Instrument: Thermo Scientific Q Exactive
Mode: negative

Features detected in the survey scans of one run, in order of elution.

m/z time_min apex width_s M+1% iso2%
83.025 2.35 3.0e5 6 - -
225.113 2.35 2.7e5 7 - -
276.138 2.35 2.4e5 3 - -
285.186 2.35 2.2e5 3 - -
79.957 2.35 2.1e5 2 - -
323.295 2.35 2.1e5 3 - -
425.236 2.35 1.9e5 5 - -
167.071 2.35 1.8e5 4 - -
222.113 2.35 1.4e5 4 - -
358.169 2.35 1.3e5 1 - -
95.980 2.35 1.3e5 15 - -
333.279 2.36 7.2e5 6 24 -
657.487 2.36 6.4e5 3 49 -
356.267 2.36 4.2e5 5 - -
659.503 2.36 3.5e5 3 57 -
359.296 2.36 2.3e5 3 - -
297.610 2.36 1.8e5 3 - -
527.268 2.36 1.6e5 9 - -
255.992 2.36 1.4e5 4 - -
293.620 2.36 1.3e5 1 - -
629.457 2.36 5.9e5 3 58 -
345.243 2.36 5.3e5 4 - -
84.951 2.36 5.3e5 8 - -
285.596 2.36 4.6e5 5 42 -
457.153 2.36 4.2e5 5 - -
135.971 2.36 3.7e5 7 - -
370.169 2.36 2.2e5 2 - -
441.267 2.36 1.8e5 3 - -
509.292 2.36 1.4e5 3 - -
96.960 2.37 3.1e5 2 - -
380.255 2.37 3.0e5 6 - -
348.159 2.37 2.8e5 7 63 -
691.330 2.37 2.2e5 7 - -
356.174 2.37 2.0e5 2 - -
577.234 2.37 1.7e5 3 - -
339.209 2.37 1.5e5 3 - -
613.519 2.37 9.8e5 4 47 -
633.488 2.37 9.7e5 3 58 -
320.169 2.37 9.5e5 5 - -
609.488 2.37 8.2e5 4 46 -
